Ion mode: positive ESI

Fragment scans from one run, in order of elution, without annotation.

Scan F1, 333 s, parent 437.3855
strong (>30%): 437.3839
medium (5-30%): 157.0966 435.2756 435.3169 435.3712
weak (<5%): 107.0844 123.1160 139.0901 201.1231 325.3201

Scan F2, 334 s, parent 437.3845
strong (>30%): 437.3866
medium (5-30%): 157.0976 435.3222 435.3701
weak (<5%): 83.0848 125.0990 155.0810 282.2836 307.3062 435.2461

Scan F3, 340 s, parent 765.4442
strong (>30%): 765.4379
medium (5-30%): 89.0607 177.1159 291.2029 295.1312 351.2071 439.2820 499.3164 762.4165 763.3854

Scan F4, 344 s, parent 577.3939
strong (>30%): 577.3915
medium (5-30%): 575.3210 575.3578
weak (<5%): 135.1196 211.2073 303.2003 414.2845 540.3691 575.2641 575.4284

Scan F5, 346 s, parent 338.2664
strong (>30%): 338.2681
medium (5-30%): 133.0968 139.0885 244.1227 249.0165 259.1558 282.2768 301.2143 336.2156 336.6584

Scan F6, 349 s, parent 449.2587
strong (>30%): 401.1677 419.1780 449.2545
medium (5-30%): 258.9853 279.1928 283.1499 365.1469 420.1740 423.1659 447.2761

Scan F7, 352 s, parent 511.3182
strong (>30%): 511.3202
medium (5-30%): 113.0826 174.0984 184.0763 263.1289 329.1955 508.4221 508.8302 509.3154 509.3468

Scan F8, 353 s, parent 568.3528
strong (>30%): 307.2634 568.3533
medium (5-30%): 133.0851 177.1114 308.2672 565.3020 565.8451 566.3038 566.3714 566.4066

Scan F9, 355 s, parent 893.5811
strong (>30%): 893.5815
medium (5-30%): 325.3204
weak (<5%): 89.0573 307.2680 308.2677 779.4966 889.6322 890.6196 891.4570 891.5278

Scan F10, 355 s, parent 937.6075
strong (>30%): 937.6055
weak (<5%): 307.2635 308.2658 325.3236 639.3493 823.4922 933.6475 934.4841 934.6556 935.5625

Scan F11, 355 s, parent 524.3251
strong (>30%): 307.2630 524.3251
medium (5-30%): 133.0868 156.0778 308.2660 505.3599 521.8310 522.3279 522.4018
weak (<5%): 221.1382

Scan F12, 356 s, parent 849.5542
strong (>30%): 849.5553
weak (<5%): 184.0689 308.2694 325.3209 551.3098 735.4436 845.5984 846.4461 846.5573 846.6296

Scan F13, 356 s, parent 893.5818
strong (>30%): 893.5806
weak (<5%): 133.0831 307.2675 308.2620 325.3197 595.3303 779.4713 889.6255 890.4924 890.6063

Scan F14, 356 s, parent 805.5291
strong (>30%): 805.5286
weak (<5%): 325.3235 451.2066 507.2748 691.4103 692.4169 707.4929 760.4008 801.5815 802.4863

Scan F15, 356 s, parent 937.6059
strong (>30%): 937.6096
weak (<5%): 131.0764 307.2664 308.2632 325.3249 823.4980 933.6473 934.0468 934.6528 935.5610

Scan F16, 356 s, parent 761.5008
strong (>30%): 761.5034
medium (5-30%): 325.3203
weak (<5%): 213.1676 221.1390 578.3341 647.3925 648.4000 723.4446 758.5456 759.4331

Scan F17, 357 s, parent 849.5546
strong (>30%): 849.5538
medium (5-30%): 325.3231
weak (<5%): 308.2692 551.2971 666.4175 735.4413 751.5104 845.6060 846.5960 847.4268

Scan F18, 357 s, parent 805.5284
strong (>30%): 805.5290
weak (<5%): 308.2682 325.3185 415.1743 433.1939 433.2484 507.2854 801.4944 802.4719 803.4818

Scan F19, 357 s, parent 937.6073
strong (>30%): 937.6063
weak (<5%): 325.3303 326.3254 823.5026 824.5031 933.5464 933.6545 934.5203 934.6705 935.5391

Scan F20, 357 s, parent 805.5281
strong (>30%): 805.5287
medium (5-30%): 325.3191
weak (<5%): 433.1994 691.4306 801.4465 801.5898 802.5123 803.4225 803.4738 803.5308

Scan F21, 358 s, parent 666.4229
strong (>30%): 666.4147
medium (5-30%): 89.0603 133.0835 177.1134 210.1107 243.1588 655.9211 663.4087 663.9417 664.4353

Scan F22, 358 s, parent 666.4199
strong (>30%): 666.4161
medium (5-30%): 89.0624 133.0870 177.1105 199.1271 221.1411 663.4068 663.9389 664.4429
weak (<5%): 155.0965

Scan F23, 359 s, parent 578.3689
strong (>30%): 578.3650
medium (5-30%): 89.0602 133.0871 155.0985 177.1114 221.1385 567.3826 575.3560 575.8865 576.3867

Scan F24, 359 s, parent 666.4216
strong (>30%): 666.4165
medium (5-30%): 89.0591 117.0896 133.0886 155.0997 177.1153 221.1401 663.4062 663.9406 664.4337

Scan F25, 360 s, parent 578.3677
strong (>30%): 578.3642
medium (5-30%): 89.0606 133.0845 177.1116 199.1265 221.1390 575.3600 576.3828
weak (<5%): 99.1173 575.8867

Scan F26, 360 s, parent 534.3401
strong (>30%): 534.3376
medium (5-30%): 89.0592 124.0821 133.0865 177.1126 378.3452 523.3515 531.3375 531.8423
weak (<5%): 102.0682

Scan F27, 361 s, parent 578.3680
strong (>30%): 578.3632
medium (5-30%): 133.0881 177.1140 221.1384 575.3271 575.8853
weak (<5%): 89.0609 113.1335 155.1005 576.3619

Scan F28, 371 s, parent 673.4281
strong (>30%): 673.4252
medium (5-30%): 89.0585 133.0872 177.1126 670.9438 671.4507
weak (<5%): 199.1238 221.1368 662.4444 670.4139

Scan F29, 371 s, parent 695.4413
strong (>30%): 693.4714 695.4371
medium (5-30%): 89.0596 133.0853 177.1123 692.9578
weak (<5%): 155.0989 221.1389 684.4452 692.4299

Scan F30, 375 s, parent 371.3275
strong (>30%): 115.0871 282.2793 283.2632 343.3311 371.3294
medium (5-30%): 116.0701 133.0979 284.2685 310.3080 353.3162

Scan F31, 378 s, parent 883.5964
strong (>30%): 883.5957
weak (<5%): 879.6343 880.5098 880.6614 881.5822

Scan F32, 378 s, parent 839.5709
strong (>30%): 839.5701
weak (<5%): 835.6133 836.5970 837.5522

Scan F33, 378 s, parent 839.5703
strong (>30%): 839.5705
weak (<5%): 133.0869 393.3150 835.6215 836.6163 837.5541

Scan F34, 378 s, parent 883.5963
strong (>30%): 883.5953
weak (<5%): 133.0885 371.3188 879.5420 879.6425 880.6436 881.4680 881.5871 881.6448

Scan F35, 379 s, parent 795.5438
strong (>30%): 795.5432
medium (5-30%): 793.5259
weak (<5%): 133.0872 394.3116 791.5247 791.5762 792.5968 792.7138 793.4300

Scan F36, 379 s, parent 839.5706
strong (>30%): 839.5702
weak (<5%): 184.0774 835.6105 836.6227 837.4904 837.5547

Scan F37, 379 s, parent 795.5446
strong (>30%): 795.5447
weak (<5%): 133.0864 407.3218 791.5580 792.4786 792.5121 793.5288

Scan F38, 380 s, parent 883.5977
strong (>30%): 883.5965
weak (<5%): 516.3309 879.6459 880.6411 881.5822 881.6431

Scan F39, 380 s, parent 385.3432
strong (>30%): 129.1022 130.0862 282.2792 367.3320 385.3451
medium (5-30%): 86.0608 147.1131 283.2825 325.3197 343.3330

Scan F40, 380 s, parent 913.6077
strong (>30%): 913.6083
weak (<5%): 909.6501 910.6544 911.6396

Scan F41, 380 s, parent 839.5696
strong (>30%): 839.5709
weak (<5%): 835.6167 836.6179 837.5629

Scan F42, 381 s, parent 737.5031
strong (>30%): 737.5022

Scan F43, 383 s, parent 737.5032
strong (>30%): 737.5024
weak (<5%): 734.5504

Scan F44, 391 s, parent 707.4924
strong (>30%): 707.4915

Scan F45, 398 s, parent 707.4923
strong (>30%): 707.4919

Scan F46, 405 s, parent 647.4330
strong (>30%): 647.4335
weak (<5%): 156.1021 163.1135 270.3128 282.2927 627.4433 643.9098 644.4315 644.4969 645.4451

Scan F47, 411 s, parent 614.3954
strong (>30%): 614.3911
medium (5-30%): 89.0577 603.9062 611.4083 611.9131 612.4146
weak (<5%): 133.0886 155.0998 177.1156 183.0993

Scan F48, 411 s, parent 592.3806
strong (>30%): 589.4252 592.3802
medium (5-30%): 133.0859 177.1117 589.8908 590.4211
weak (<5%): 221.1387 581.3885 581.9046 590.4985

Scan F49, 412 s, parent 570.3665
strong (>30%): 570.3664
weak (<5%): 89.0605 133.0830 177.1118 210.1138 371.2281 559.8821 567.3499 567.8825 568.3911

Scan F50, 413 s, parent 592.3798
strong (>30%): 589.4266 592.3792
medium (5-30%): 232.1297 411.3622 581.3860 589.9020 590.4230
weak (<5%): 89.0596 483.2758 575.4638

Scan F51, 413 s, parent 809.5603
strong (>30%): 809.5601
weak (<5%): 191.1186 355.2774 390.3093 805.4817 805.5543 806.5295 806.5871 807.4564 807.5339

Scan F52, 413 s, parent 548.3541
strong (>30%): 548.3542
medium (5-30%): 89.0602 545.3666 545.4034 545.8757 546.4026
weak (<5%): 133.0848 177.1119 393.3473 537.3622

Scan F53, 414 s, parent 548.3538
strong (>30%): 545.4009 548.3528
medium (5-30%): 546.4044
weak (<5%): 89.0599 133.0840 188.1034 221.1395 537.3660 545.4659 545.8796

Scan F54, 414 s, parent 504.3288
strong (>30%): 504.3274
medium (5-30%): 89.0608 133.0855 177.1122 501.3726 502.3709
weak (<5%): 155.0963 210.1171 232.1276 493.3374

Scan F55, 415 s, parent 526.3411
strong (>30%): 526.3411
medium (5-30%): 89.0610
weak (<5%): 133.0834 188.1023 210.1168 417.2324 515.3522 515.8513 523.8552 524.4444

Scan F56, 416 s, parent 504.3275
strong (>30%): 504.3269
medium (5-30%): 501.3409 501.3740 502.3479 502.3783
weak (<5%): 89.0616 133.0839 177.1130 188.1032 493.3387

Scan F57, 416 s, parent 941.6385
strong (>30%): 941.6362
weak (<5%): 133.0846 465.3397 937.6916 938.6888 939.6277 939.6785

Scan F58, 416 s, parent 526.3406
strong (>30%): 526.3401
weak (<5%): 89.0595 133.0871 177.1125 188.1034 267.1700 515.8517 523.3243 523.8267 524.4371

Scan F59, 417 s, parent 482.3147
strong (>30%): 482.3144
medium (5-30%): 89.0598
weak (<5%): 85.1022 133.0850 177.1117 210.1166 373.2122 471.3243 479.3075 479.8066

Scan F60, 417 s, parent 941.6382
strong (>30%): 941.6393
weak (<5%): 117.0906 133.0850 937.6812 938.6788
